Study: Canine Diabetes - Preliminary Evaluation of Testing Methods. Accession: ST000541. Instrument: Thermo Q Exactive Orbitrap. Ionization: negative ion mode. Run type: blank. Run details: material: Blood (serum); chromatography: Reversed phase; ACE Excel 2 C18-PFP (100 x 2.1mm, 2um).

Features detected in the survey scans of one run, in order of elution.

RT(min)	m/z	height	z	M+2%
0.11	195.8109	1.5e5	-	-
0.11	100.9879	6.3e4	-	-
0.11	207.8366	3.8e4	-	-
0.11	205.8395	4.1e4	-	-
0.11	201.0149	3.5e4	-	-
0.11	174.0042	3.4e4	-	-
0.11	154.9281	3.1e4	-	-
0.11	199.8049	8.4e4	-	-
0.12	164.8360	1.9e5	-	-
0.12	154.8984	4.4e4	-	-
0.12	124.0039	4.1e4	-	-
0.12	156.8952	4.0e4	-	-
0.13	88.9664	1.3e5	-	-
0.13	105.0190	3.5e4	-	-
0.13	158.8467	4.5e4	-	-
0.13	182.9877	3.9e4	-	-
0.13	211.9810	5.2e4	-	-
0.14	132.0302	2.4e5	1	-
0.14	138.0309	1.5e5	-	-
0.14	115.9989	6.8e4	-	-
0.14	149.0090	5.2e4	-	-
0.15	115.9908	5.1e4	-	-
0.15	189.9992	4.5e4	-	-
0.16	88.8993	6.0e4	-	-
0.16	89.0749	5.1e4	-	-
0.16	231.9552	4.8e4	-	-
0.17	97.0039	6.1e4	-	-
0.17	89.0766	4.2e4	-	-
0.17	132.9698	3.7e4	-	-
0.17	153.9468	4.5e4	-	-
0.17	137.9808	3.8e4	-	-
0.18	103.0146	1.7e5	-	-
0.18	127.9991	4.7e4	-	-
0.18	101.0072	4.8e4	-	-
0.18	113.0242	3.1e4	-	-
0.19	89.0096	1.7e5	-	-
0.21	88.8993	6.1e4	-	-
0.21	89.0748	5.9e4	-	-
0.21	101.9750	4.0e4	-	-
0.22	155.9439	3.6e4	-	-
0.23	88.9650	1.6e5	-	-
0.23	115.0148	5.4e4	-	-
0.24	89.0764	4.1e4	-	-
0.26	99.0084	3.3e4	-	-
0.29	255.8220	7.9e4	-	-
0.29	89.0755	7.3e4	-	-
0.29	257.8190	7.8e4	-	-
0.29	88.9011	4.2e4	-	-
0.31	92.0066	1.5e5	-	-
0.31	89.0754	7.2e4	-	-
0.32	148.9545	9.3e4	-	-
0.34	89.0751	6.6e4	-	-
0.34	101.0243	4.8e4	-	-
0.35	100.9879	8.7e4	-	-
0.35	89.0764	4.1e4	-	-
0.36	88.9653	1.8e5	-	-
0.36	92.0250	1.3e5	-	-
0.39	198.9362	1.8e5	-	-
0.39	89.0750	9.9e4	-	-
0.39	100.9879	8.7e4	-	-
0.39	88.8991	8.4e4	-	-
0.40	89.0238	1.7e5	-	-
0.42	176.9359	7.1e4	-	-
0.42	112.9990	2.6e5	1	-
0.44	186.9648	1.7e5	-	-
0.44	133.0142	1.5e5	-	-
0.44	92.9743	6.4e4	-	-
0.44	88.8988	7.4e4	-	-
0.45	89.0754	1.1e5	-	-
0.45	100.9879	9.9e4	-	-
0.45	93.0075	7.4e4	-	-
0.45	88.9012	6.9e4	-	-
0.46	246.9704	3.8e4	-	-
0.48	196.9205	9.2e4	-	-
0.49	178.9833	2.2e5	-	-
0.49	312.8951	3.7e4	-	-
0.50	117.9863	1.5e5	-	-
0.50	208.9467	4.9e4	-	-
0.51	184.9702	3.4e4	-	-
0.52	134.9939	1.7e5	1	-
0.54	100.9879	9.8e4	-	-
0.54	222.9356	1.2e5	-	-
0.54	221.9405	7.8e4	-	-
0.55	88.8991	9.9e4	-	-
0.55	89.0096	1.8e5	-	-
0.55	204.9795	1.2e5	-	-
0.55	132.9950	7.9e4	-	-
0.55	278.9798	4.9e4	-	-
0.55	231.9782	3.6e4	-	-
0.55	299.9174	5.0e4	-	-
0.55	158.8467	4.3e4	-	-
0.55	201.8020	4.1e4	-	-
0.56	232.9744	1.4e5	-	-
0.56	205.8396	1.4e5	-	-
0.56	125.8732	4.1e4	-	-
0.57	298.9166	2.9e5	-	-
0.57	199.8050	1.8e5	-	-
0.57	148.9671	1.6e5	-	-
0.57	230.9365	1.2e5	-	-
0.57	314.9192	1.2e5	-	-
0.57	172.8679	3.5e4	-	-
0.57	207.8367	1.3e5	-	-
0.57	170.8708	4.8e4	-	-
0.57	266.9450	4.6e4	-	-
0.57	209.8338	4.3e4	-	-
0.57	152.9585	3.6e4	-	-
0.57	203.9830	3.6e4	-	-
0.57	166.9329	5.0e4	-	-
0.57	130.9563	3.1e4	-	-
0.58	204.9568	2.1e5	-	-
0.58	318.8704	3.6e4	-	-
0.58	230.9553	7.3e4	-	-
0.58	226.9443	4.7e4	-	-
0.58	256.9550	2.9e5	-	-
0.58	118.9656	3.9e4	-	-
0.59	194.9893	3.6e4	-	-
0.59	210.9496	3.5e4	-	-
0.59	190.9410	5.5e4	-	-
0.59	196.9434	4.4e4	-	-
0.59	210.9138	3.6e4	-	-
0.59	140.9541	3.1e4	-	-
0.60	254.9396	7.2e4	-	-
0.60	420.8787	6.6e4	-	-
0.60	252.9068	5.6e4	-	-
0.60	180.9819	3.6e4	-	-
0.60	198.9040	3.4e4	-	-
0.60	134.9881	3.1e4	-	-
0.60	290.9480	2.0e5	1	15
0.60	302.8982	1.9e5	-	-
0.60	166.9243	1.7e5	-	-
0.60	280.9406	1.5e5	-	-
0.60	208.9169	1.3e5	-	-
0.60	288.9364	1.0e5	1	-
0.60	376.8880	9.7e4	-	-
0.60	434.8694	9.4e4	-	-
0.60	346.8881	9.2e4	-	-
0.60	524.8630	9.1e4	-	-
0.60	136.9323	8.9e4	-	-
0.60	332.9002	8.6e4	-	-
0.60	252.9459	7.1e4	-	-
0.60	130.9836	6.4e4	-	-
0.60	226.9272	6.0e4	-	-
0.60	390.8786	5.6e4	-	-
0.60	196.9071	5.6e4	-	-
0.60	130.9657	4.3e4	-	-
0.60	286.9199	4.0e4	-	-
0.60	278.9251	3.5e4	-	-
0.60	252.9964	3.2e4	-	-
0.60	222.9846	3.1e4	-	-
0.60	216.9298	3.0e5	-	-
0.60	150.9627	1.3e5	-	-
0.60	176.8255	1.0e5	-	-
0.60	240.8968	9.2e4	-	-
0.60	144.9446	6.2e4	-	-
0.60	352.9308	6.0e4	-	-
0.60	294.8851	5.9e4	-	-
0.60	148.9495	5.1e4	-	-
0.60	154.9331	4.9e4	-	-
0.60	198.9228	4.8e4	-	-
0.61	180.8621	1.2e5	-	-
0.61	370.8855	7.1e4	-	-
0.61	348.9282	3.6e4	-	-
0.61	400.8869	3.6e4	-	-
0.61	546.8454	3.4e4	-	-
0.61	152.9785	3.0e5	-	-
0.61	132.8679	2.5e5	-	-
0.61	134.8654	2.3e5	-	-
0.61	284.9175	2.2e5	-	-
0.61	286.9338	1.3e5	-	-
0.61	372.9011	1.3e5	-	-
0.61	330.9239	1.2e5	-	-
0.61	270.9287	1.1e5	-	-
0.61	328.9075	1.0e5	-	-
0.61	232.9147	9.1e4	-	-
0.61	136.8629	8.7e4	-	-
0.61	208.9466	4.5e4	-	-
0.61	230.8986	4.3e4	-	-
0.61	350.8896	3.8e4	-	-
0.61	122.9881	3.1e4	-	-
0.61	234.9118	3.1e4	-	-
0.61	146.9466	2.5e5	-	-
0.61	440.8861	1.6e5	-	-
0.61	164.9568	1.4e5	-	-
0.61	236.9159	1.4e5	-	-
0.61	530.8811	1.3e5	-	-
0.61	352.9053	1.2e5	-	-
0.61	374.8863	9.6e4	-	-
0.61	222.9470	9.4e4	-	-
0.61	125.8998	9.3e4	-	-
0.61	338.9159	9.2e4	-	-
0.61	396.8951	8.7e4	-	-
0.61	148.9438	8.0e4	-	-
0.61	138.9648	8.0e4	-	-
0.61	426.8964	7.9e4	-	-
0.61	642.8560	7.6e4	-	-
0.61	368.8894	6.5e4	-	-
0.61	300.9021	6.2e4	-	-
0.61	326.9031	5.4e4	-	-
0.61	574.8451	5.3e4	-	-
0.61	238.9130	5.0e4	-	-
